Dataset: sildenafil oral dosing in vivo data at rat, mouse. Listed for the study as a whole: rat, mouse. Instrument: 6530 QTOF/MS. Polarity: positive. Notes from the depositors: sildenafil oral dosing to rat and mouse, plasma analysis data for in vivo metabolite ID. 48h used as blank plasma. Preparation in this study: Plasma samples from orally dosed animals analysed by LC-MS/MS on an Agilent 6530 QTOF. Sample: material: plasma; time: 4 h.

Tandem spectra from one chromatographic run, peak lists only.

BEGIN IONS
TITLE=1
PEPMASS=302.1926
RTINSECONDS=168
109.062 100
102.996 89
110.061 75
117.065 62
121.100 56
144.909 56
144.074 55
129.011 54
109.966 52
116.972 52
173.039 48
159.046 48
129.038 47
112.962 46
107.043 45
125.936 43
228.064 42
100.960 41
105.034 41
131.018 41
167.092 40
123.006 39
110.988 37
114.999 37
162.905 36
130.064 35
164.053 35
165.968 34
225.882 33
146.059 31
133.092 30
256.085 30
129.075 30
240.079 29
176.976 29
178.130 28
END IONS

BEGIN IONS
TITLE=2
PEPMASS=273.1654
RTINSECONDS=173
105.067 100
123.113 68
123.084 53
107.088 50
113.956 48
114.989 48
107.047 47
111.958 45
134.890 40
118.916 38
135.083 33
138.964 33
147.072 31
103.036 31
113.063 30
117.064 30
110.073 29
165.116 27
159.073 26
128.993 26
214.098 26
154.975 24
133.059 24
105.024 24
154.894 22
123.041 22
155.024 22
118.065 21
120.085 21
165.054 21
140.964 21
135.888 21
148.906 21
113.979 19
138.070 18
191.084 18
END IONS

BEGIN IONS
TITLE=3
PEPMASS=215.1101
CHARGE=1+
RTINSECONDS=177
116.059 100
123.081 88
116.933 61
113.965 56
131.056 55
107.014 54
176.033 51
160.100 45
120.094 44
109.033 40
100.055 40
102.036 36
108.960 36
130.960 36
121.949 34
116.969 33
117.062 31
122.942 27
123.158 27
167.084 24
100.960 23
100.021 23
115.027 21
115.919 20
125.072 20
106.943 19
170.085 19
102.928 16
120.964 16
109.137 15
168.070 15
157.084 15
136.849 14
106.977 13
130.993 13
117.013 13
END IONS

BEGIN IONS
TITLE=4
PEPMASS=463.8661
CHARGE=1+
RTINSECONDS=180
129.094 100
224.938 89
136.080 88
156.103 87
132.079 82
302.142 75
364.055 72
221.048 70
323.010 69
425.049 69
153.099 65
211.046 59
243.766 57
120.082 56
197.131 55
164.924 54
183.113 54
223.020 54
129.971 54
101.067 53
168.045 53
394.080 51
131.044 51
116.054 51
100.070 50
262.906 49
149.024 48
322.123 43
392.109 42
130.082 41
131.082 41
185.087 40
136.922 40
339.079 40
402.037 39
125.094 38
END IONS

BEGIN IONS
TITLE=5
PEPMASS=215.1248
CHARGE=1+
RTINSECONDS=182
117.067 100
141.044 90
105.069 79
170.100 77
143.064 66
146.091 61
100.025 58
140.953 45
107.079 43
116.060 43
154.069 41
138.935 40
111.077 38
112.959 37
118.966 37
171.018 36
131.925 35
132.936 32
194.847 31
155.068 30
129.070 28
133.930 28
115.021 28
104.055 26
132.063 25
154.105 25
140.986 25
100.111 24
102.989 24
115.055 24
114.089 24
116.104 24
123.083 22
108.062 22
129.094 22
143.090 21
END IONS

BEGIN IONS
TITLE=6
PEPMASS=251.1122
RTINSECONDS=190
146.060 100
120.046 32
118.064 28
132.042 21
104.047 12
147.064 11
128.048 10
119.070 7
133.040 5
121.005 5
115.051 4
117.006 4
106.990 4
123.054 4
110.062 3
105.072 3
101.045 3
152.900 3
134.890 3
104.968 3
135.022 3
117.056 3
175.056 3
130.063 3
129.066 3
133.099 3
147.108 2
148.898 2
111.072 2
128.100 2
165.093 2
150.086 2
225.065 2
121.083 2
113.961 2
132.106 2
END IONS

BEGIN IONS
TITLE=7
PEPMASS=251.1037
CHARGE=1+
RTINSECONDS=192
146.059 100
118.065 34
120.044 27
132.044 22
128.049 17
147.063 15
104.050 7
119.066 6
105.046 6
119.089 5
146.159 5
174.056 4
117.060 4
101.043 4
129.057 4
121.094 3
172.108 3
121.052 3
133.046 2
163.048 2
107.051 2
165.092 2
104.999 2
119.148 2
102.050 2
120.111 2
128.105 2
115.054 2
136.078 1
141.071 1
130.066 1
134.894 1
201.024 1
113.969 1
130.098 1
155.095 1
END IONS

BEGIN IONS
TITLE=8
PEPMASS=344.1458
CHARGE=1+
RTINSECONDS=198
135.042 100
114.978 92
126.050 80
174.959 75
159.071 72
149.002 71
134.972 70
200.146 60
139.137 59
107.081 59
138.968 56
139.109 54
198.078 52
153.044 48
123.114 48
114.944 42
170.860 42
134.104 41
242.104 40
150.898 40
214.058 39
196.996 38
158.052 37
171.019 37
179.035 37
114.064 36
137.095 36
143.010 35
137.984 34
181.053 33
229.085 32
214.091 32
164.865 31
223.049 31
238.036 30
224.082 30
END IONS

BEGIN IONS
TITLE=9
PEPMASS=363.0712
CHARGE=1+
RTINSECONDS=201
114.065 100
115.068 22
146.068 17
133.970 15
197.905 15
147.969 15
136.109 13
195.075 13
154.073 13
167.077 12
174.090 12
143.089 11
137.960 11
109.092 10
169.953 10
192.053 9
249.109 9
174.057 9
136.937 8
116.067 8
218.051 8
165.101 8
224.839 8
123.061 8
115.107 8
254.948 7
168.969 7
290.160 7
131.951 6
180.092 6
114.017 6
206.985 6
161.117 6
114.132 6
232.848 6
210.043 6
END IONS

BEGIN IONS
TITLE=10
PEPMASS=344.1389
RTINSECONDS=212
109.063 100
123.985 78
252.154 72
118.082 70
127.029 62
185.913 61
109.091 60
105.061 56
197.047 56
179.111 55
255.157 55
140.945 51
123.041 47
240.958 46
199.866 45
140.057 45
242.103 44
120.997 42
196.083 41
173.039 40
149.005 39
146.949 38
102.998 38
109.030 36
161.908 36
134.090 36
102.088 35
170.119 33
123.074 33
156.909 32
155.068 32
171.083 30
124.024 30
137.083 30
115.087 30
171.057 29
END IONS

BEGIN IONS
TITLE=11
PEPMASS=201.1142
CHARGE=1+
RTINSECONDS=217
109.063 100
101.035 96
105.031 89
100.950 83
120.912 78
103.034 78
123.075 76
117.053 75
114.982 62
173.109 60
112.117 57
161.080 53
120.948 50
121.081 50
110.067 50
143.084 49
129.049 46
118.063 44
131.072 44
133.036 42
172.116 40
105.059 38
156.046 38
145.036 38
160.121 36
173.171 30
102.012 30
116.977 29
173.139 29
100.048 29
128.059 28
186.032 28
154.069 26
147.911 20
110.109 20
193.815 19
END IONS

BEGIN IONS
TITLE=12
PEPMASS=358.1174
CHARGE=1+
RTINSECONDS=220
125.094 100
150.994 62
164.889 62
192.091 52
127.025 49
126.098 47
271.105 45
130.003 45
143.081 43
224.104 43
116.065 41
161.993 40
132.077 39
139.945 36
125.968 34
210.087 33
240.119 32
105.073 32
146.967 32
144.908 32
112.049 31
111.976 29
270.046 29
107.086 28
100.995 28
140.945 27
136.913 27
124.085 25
159.203 25
138.951 24
341.175 24
240.883 24
226.057 23
192.149 23
100.071 22
133.981 21
END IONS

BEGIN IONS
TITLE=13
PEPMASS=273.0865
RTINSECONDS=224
120.046 100
111.040 85
111.009 75
123.077 67
135.078 57
138.959 55
101.056 50
171.059 46
121.106 46
124.122 44
152.903 42
119.033 40
125.087 39
128.944 38
140.069 37
111.073 35
107.085 35
123.111 34
188.113 30
149.089 30
108.049 29
122.098 28
130.073 27
121.056 26
134.890 25
133.095 25
151.108 24
204.111 24
115.004 24
115.063 23
100.972 23
110.910 23
237.954 23
118.044 23
143.892 22
172.048 20
END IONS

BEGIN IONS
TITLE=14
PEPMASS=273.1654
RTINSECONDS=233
115.070 100
107.080 85
109.064 84
111.047 70
135.084 64
139.073 55
138.960 55
109.092 52
123.076 51
134.885 49
113.965 46
110.069 45
133.063 40
154.973 40
106.961 36
105.066 36
135.041 35
162.072 34
130.931 32
114.943 32
204.081 32
214.109 31
152.901 31
116.070 31
170.030 31
134.982 31
175.079 31
133.096 31
126.976 30
104.984 30
150.924 30
103.059 30
100.034 28
100.982 28
165.060 26
109.116 26
END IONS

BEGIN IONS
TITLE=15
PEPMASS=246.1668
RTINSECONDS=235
147.087 100
107.084 89
157.099 76
108.074 75
140.916 67
121.090 60
128.048 56
134.073 52
146.068 52
128.941 51
142.085 50
105.068 49
123.115 48
174.093 48
100.926 47
185.072 45
120.950 36
128.084 35
125.084 34
117.950 33
148.115 33
144.062 30
132.092 30
152.055 28
161.077 28
113.974 27
114.952 25
102.015 25
123.080 24
120.981 24
134.005 24
145.062 24
116.044 23
128.886 23
117.926 22
180.091 22
END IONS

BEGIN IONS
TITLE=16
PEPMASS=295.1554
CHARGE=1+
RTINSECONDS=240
106.035 100
148.071 81
116.995 69
189.929 68
131.044 62
110.989 62
136.928 57
113.000 56
182.906 53
143.079 50
147.044 48
175.022 48
154.994 46
134.892 45
158.955 43
162.904 41
152.902 41
149.073 37
204.861 36
180.999 31
109.102 31
178.159 29
220.002 28
122.977 27
139.125 26
264.051 25
180.957 23
116.012 23
118.090 23
106.918 21
124.080 20
101.952 20
125.003 20
208.930 20
113.059 17
152.988 17
END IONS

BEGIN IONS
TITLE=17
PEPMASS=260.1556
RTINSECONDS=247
109.061 100
114.979 75
121.101 68
129.004 46
107.087 39
109.093 37
119.088 37
165.125 33
123.082 33
230.118 32
135.058 32
152.896 32
131.922 31
102.991 30
110.061 29
172.801 29
105.073 27
192.970 26
117.026 24
145.074 24
106.063 23
117.064 23
170.089 21
144.868 21
100.943 21
124.071 20
120.947 20
216.047 19
150.092 19
115.051 18
140.944 18
124.091 18
176.877 17
112.991 17
218.091 17
144.089 17
END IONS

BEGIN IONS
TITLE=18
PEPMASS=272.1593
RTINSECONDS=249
121.104 100
105.068 100
109.068 81
111.042 76
128.944 74
121.961 69
138.964 66
108.924 61
140.953 57
136.903 50
119.078 49
111.076 48
162.957 47
171.854 44
160.082 44
147.111 44
178.045 43
172.956 40
132.898 37
113.974 36
133.908 35
134.069 35
129.071 34
201.956 34
110.939 33
128.974 33
195.097 31
114.942 31
211.100 30
108.090 30
162.996 29
120.876 26
113.056 25
151.116 25
100.968 25
215.068 25
END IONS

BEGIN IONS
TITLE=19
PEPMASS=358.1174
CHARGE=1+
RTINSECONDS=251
107.087 100
100.040 50
214.828 48
105.066 46
151.078 36
111.083 31
178.981 31
125.099 28
157.103 27
144.888 26
130.085 24
179.972 24
220.864 23
158.107 23
107.126 21
151.118 20
172.121 20
123.078 20
138.971 18
260.896 17
101.020 17
134.105 16
145.044 15
115.007 15
198.900 15
147.998 14
116.069 14
151.989 14
211.976 13
137.056 13
163.021 13
285.028 12
250.147 12
165.059 11
224.123 10
134.969 10
END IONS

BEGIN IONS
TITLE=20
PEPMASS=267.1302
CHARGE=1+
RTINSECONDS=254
152.904 100
119.085 93
117.069 61
109.098 58
134.891 57
100.929 57
122.924 54
118.918 52
169.095 46
114.968 45
136.061 42
123.077 42
128.937 40
152.059 40
105.069 39
120.954 39
111.003 38
134.918 33
112.989 33
105.027 29
130.081 29
133.104 29
150.085 27
121.093 26
100.993 26
118.988 25
132.070 24
108.961 23
119.113 22
129.004 21
107.045 21
228.070 20
132.994 19
111.028 19
111.971 19
113.967 17
END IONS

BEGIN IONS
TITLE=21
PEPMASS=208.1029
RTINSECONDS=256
103.055 100
120.081 71
104.062 17
102.995 11
105.073 10
121.090 8
120.889 8
102.013 7
120.137 7
131.050 6
140.047 5
118.061 5
102.941 5
107.047 5
105.036 5
119.086 5
120.989 5
108.079 4
120.847 4
179.057 4
129.076 3
105.114 3
121.135 3
196.083 3
150.098 3
166.073 3
123.046 3
135.870 3
147.071 3
179.087 2
118.099 2
118.905 2
119.972 2
166.122 2
151.091 2
147.117 2
END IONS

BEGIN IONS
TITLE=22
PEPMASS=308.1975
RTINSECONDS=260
196.133 100
118.915 50
203.055 40
109.062 35
111.038 33
129.072 32
122.073 27
141.005 26
136.082 26
130.902 21
150.949 20
133.911 19
217.119 18
151.082 18
122.095 18
188.913 17
100.932 16
152.902 16
158.960 16
107.080 16
200.971 15
158.993 15
178.116 13
133.935 13
185.082 12
204.995 12
246.056 12
158.924 12
128.058 12
264.109 12
181.037 12
187.097 12
138.934 11
199.885 11
133.121 11
145.016 10
END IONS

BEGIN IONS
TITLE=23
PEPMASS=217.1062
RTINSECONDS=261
118.921 100
130.058 81
144.082 77
118.083 65
145.089 59
109.058 51
119.081 48
105.071 42
112.989 42
102.048 39
142.919 35
181.051 34
156.085 33
120.954 32
146.885 31
127.080 30
142.952 29
119.106 26
132.053 24
162.083 23
107.094 23
127.058 21
145.167 20
205.005 19
152.036 18
142.058 17
104.058 17
115.057 16
118.975 16
131.931 15
105.103 15
120.088 14
146.917 13
156.162 13
129.084 12
118.140 12
END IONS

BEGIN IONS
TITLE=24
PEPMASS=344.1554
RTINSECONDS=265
136.075 100
137.093 83
174.947 74
144.094 66
121.096 63
114.069 54
109.064 52
167.063 47
153.887 44
144.119 43
183.058 43
111.077 42
116.057 40
175.006 39
147.871 39
107.080 36
178.070 35
113.912 35
110.965 33
181.058 32
131.020 32
165.927 31
165.071 31
164.100 31
172.957 29
223.822 27
171.078 27
109.001 24
140.910 24
140.954 22
134.123 22
175.037 22
166.043 21
219.837 21
177.948 21
302.149 21
END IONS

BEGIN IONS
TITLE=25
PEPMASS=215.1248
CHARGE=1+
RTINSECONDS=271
122.942 100
100.019 97
144.061 80
136.114 75
133.925 70
116.975 66
171.099 61
120.947 61
160.108 58
212.848 52
117.062 47
159.058 39
117.087 31
145.073 31
100.048 30
145.105 29
105.075 28
120.982 27
145.035 25
102.977 25
138.885 24
128.007 22
100.091 22
202.171 19
182.806 17
109.042 17
136.154 16
121.072 14
120.072 14
END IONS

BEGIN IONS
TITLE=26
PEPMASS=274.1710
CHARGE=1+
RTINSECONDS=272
113.961 100
135.082 45
109.063 43
101.036 34
148.101 31
144.966 31
136.923 31
130.162 28
158.924 26
170.954 26
144.920 22
100.927 21
113.058 20
114.983 20
175.943 20
158.067 19
126.110 19
185.114 19
119.088 18
121.087 18
107.081 18
172.962 18
120.008 17
169.855 16
159.071 16
150.092 16
184.076 15
102.980 14
128.053 14
111.054 14
121.056 14
161.120 14
118.936 14
147.110 14
164.101 13
199.003 13
END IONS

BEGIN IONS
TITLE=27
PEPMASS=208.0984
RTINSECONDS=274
103.053 100
120.082 78
107.059 17
104.056 12
118.921 11
102.998 9
100.997 9
121.084 7
132.074 6
102.017 6
119.068 6
120.159 5
130.911 5
144.971 5
115.056 5
120.992 4
131.051 3
108.076 3
130.950 3
105.068 3
132.098 2
131.085 2
142.921 2
109.096 2
122.074 2
132.891 2
134.104 2
132.927 2
142.863 2
172.104 2
107.130 2
121.025 1
109.138 1
101.029 1
115.992 1
118.956 1
END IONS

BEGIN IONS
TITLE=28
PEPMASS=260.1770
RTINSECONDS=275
119.082 100
174.133 99
149.104 81
117.072 79
140.951 67
103.056 67
155.079 61
106.061 58
114.965 57
101.053 53
121.103 52
135.076 52
132.081 46
123.114 45
100.932 41
118.921 38
135.011 38
133.106 37
122.946 36
112.969 35
118.975 34
100.969 33
127.069 33
129.040 32
128.061 31
110.073 30
111.041 29
120.877 29
132.046 29
146.087 29
116.902 28
105.066 28
126.999 27
135.935 27
161.130 25
123.080 24
END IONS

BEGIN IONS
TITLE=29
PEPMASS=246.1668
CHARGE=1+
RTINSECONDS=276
100.930 100
114.956 41
130.992 37
109.069 35
105.064 34
102.009 34
145.992 32
107.086 28
111.041 26
123.075 24
147.116 23
124.960 22
103.053 22
122.101 22
157.092 19
165.061 19
135.080 19
119.051 18
149.115 18
130.941 18
151.034 15
132.933 14
128.041 13
174.077 13
177.906 12
122.125 12
101.034 11
137.097 11
106.917 11
160.038 11
120.086 10
145.102 10
176.047 10
146.057 10
100.989 9
118.057 9
END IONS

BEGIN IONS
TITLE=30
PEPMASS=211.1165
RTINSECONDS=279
109.062 100
105.065 81
123.068 58
121.062 57
141.040 53
128.068 44
134.111 43
109.089 43
131.924 42
104.997 42
105.030 32
118.928 31
142.076 28
111.093 25
125.035 25
115.053 24
139.058 23
122.971 22
170.093 22
184.086 21
131.959 21
129.063 21
110.108 17
116.998 15
132.854 13
118.984 12
141.087 12
104.951 11
121.114 10
125.098 9
END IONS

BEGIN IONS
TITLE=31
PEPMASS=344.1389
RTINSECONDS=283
128.099 100
114.014 81
117.017 77
153.090 70
146.958 62
276.183 50
136.014 50
144.019 49
111.037 47
194.970 45
110.992 45
109.098 44
114.943 44
210.026 43
183.051 40
176.949 37
271.249 37
239.114 36
158.111 35
121.103 33
224.084 32
155.072 30
162.876 28
250.836 28
171.078 27
123.063 27
174.948 25
225.802 25
115.914 24
110.071 23
101.024 22
156.952 22
222.053 22
114.046 21
156.894 21
281.200 21
END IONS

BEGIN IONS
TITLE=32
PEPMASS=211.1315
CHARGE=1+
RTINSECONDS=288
115.053 100
116.046 86
100.931 81
105.074 74
131.081 71
105.000 70
108.075 59
162.895 56
141.065 52
104.074 52
204.012 51
122.946 50
184.061 50
175.877 49
107.078 44
130.894 42
109.074 31
168.081 29
120.985 29
135.119 26
139.062 26
103.057 26
105.032 26
120.962 25
134.899 25
104.967 24
105.115 23
145.086 23
140.048 23
131.935 23
126.009 21
115.122 21
131.987 20
175.990 20
164.978 18
163.183 17
END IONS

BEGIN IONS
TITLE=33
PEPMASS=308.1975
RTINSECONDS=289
196.131 100
115.974 27
149.094 27
121.096 23
137.062 22
273.049 20
152.999 19
156.098 18
147.030 17
110.974 16
107.080 15
133.057 15
129.949 14
169.921 14
180.903 13
163.073 12
204.957 12
121.064 12
165.883 12
151.109 12
234.870 12
158.966 11
177.147 11
169.977 10
150.015 10
150.051 10
158.991 9
162.892 9
118.916 9
159.890 9
138.989 9
186.104 9
197.124 8
185.986 8
130.917 8
127.978 8
END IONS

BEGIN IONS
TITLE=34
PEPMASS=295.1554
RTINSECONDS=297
111.079 100
152.903 100
107.090 94
177.054 85
109.096 83
136.096 70
120.999 61
115.983 59
134.910 58
178.893 57
122.096 53
154.994 52
168.044 52
157.105 51
121.088 50
123.047 48
224.104 48
112.964 44
123.087 43
161.094 39
136.934 36
108.086 36
129.044 32
256.316 30
176.978 29
166.096 27
143.125 27
203.033 26
191.085 25
121.112 25
126.131 25
122.975 25
166.057 25
145.001 24
158.068 24
109.066 22
END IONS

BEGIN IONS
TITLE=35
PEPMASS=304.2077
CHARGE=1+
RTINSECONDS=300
125.063 100
196.129 90
136.069 72
130.060 72
134.090 60
123.055 59
144.920 55
100.923 49
163.048 47
146.965 46
144.083 41
133.064 40
228.110 40
218.114 37
174.952 36
121.105 35
133.094 33
260.148 33
157.046 32
172.856 32
125.116 30
102.946 29
111.105 29
136.119 28
112.985 27
116.018 26
110.989 25
130.022 25
134.897 24
105.084 23
261.026 23
111.078 23
136.924 22
186.956 21
130.111 20
196.186 19
END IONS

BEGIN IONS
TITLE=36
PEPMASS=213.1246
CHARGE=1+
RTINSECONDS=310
104.058 100
112.031 92
103.056 90
130.065 83
123.077 78
108.058 70
100.929 68
104.957 65
113.968 59
141.041 56
115.066 50
114.036 49
131.922 49
106.922 48
108.080 47
103.086 45
117.068 44
134.985 42
129.061 42
154.033 40
170.197 39
102.903 39
125.058 36
120.947 35
102.007 35
209.255 31
154.059 31
140.036 31
122.931 30
195.049 30
104.083 29
110.067 27
106.961 26
157.042 24
107.072 24
130.105 23
END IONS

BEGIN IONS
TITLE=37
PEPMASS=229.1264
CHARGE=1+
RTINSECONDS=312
131.928 100
100.930 97
109.068 84
107.038 77
121.089 76
134.893 75
107.084 67
109.096 61
145.062 56
102.950 55
118.031 54
117.070 51
105.032 44
112.896 43
104.062 41
124.080 40
105.059 40
135.065 38
173.095 36
152.081 32
133.067 32
174.104 29
105.078 26
112.993 26
172.075 25
152.876 24
118.093 24
148.016 23
101.928 23
100.962 22
190.845 22
107.109 22
120.082 22
142.025 21
131.893 21
108.928 21
END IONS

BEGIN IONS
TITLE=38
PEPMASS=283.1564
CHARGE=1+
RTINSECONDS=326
119.084 100
118.921 46
102.947 44
115.072 41
135.024 34
121.059 32
130.072 31
152.081 29
121.101 28
135.057 27
123.074 27
108.075 25
111.086 25
194.828 25
120.946 22
131.949 21
144.049 21
149.131 19
132.951 19
124.067 19
128.064 18
204.883 18
139.101 18
109.061 18
171.095 17
148.983 16
128.910 15
135.101 15
250.175 15
107.047 15
152.105 15
125.063 14
111.049 14
115.107 13
215.166 12
189.001 12
END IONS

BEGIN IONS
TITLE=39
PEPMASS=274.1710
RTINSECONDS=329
172.952 100
174.950 64
142.939 43
107.079 43
105.069 42
123.076 41
112.964 38
144.914 36
115.035 31
111.081 30
102.056 30
144.956 29
145.059 28
140.949 27
113.970 27
111.037 25
134.894 24
148.089 23
119.083 23
172.075 22
114.085 22
168.918 21
163.076 20
148.911 20
130.975 20
106.965 19
175.951 19
123.968 18
146.959 18
190.127 18
131.071 17
176.051 16
102.014 16
104.992 16
158.065 16
179.107 15
END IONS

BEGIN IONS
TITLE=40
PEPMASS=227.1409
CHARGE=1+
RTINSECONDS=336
101.953 100
109.068 59
112.055 49
123.078 48
107.077 46
100.928 46
111.049 44
122.948 43
113.016 42
103.047 41
129.064 38
109.100 38
141.069 37
151.895 36
121.062 35
100.957 34
131.080 34
110.946 31
104.062 30
196.122 28
106.068 28
159.103 27
103.006 27
115.055 23
122.974 22
132.906 21
105.066 20
123.127 19
100.080 18
111.108 17
125.054 17
114.951 17
106.972 17
121.099 17
121.120 17
116.046 15
END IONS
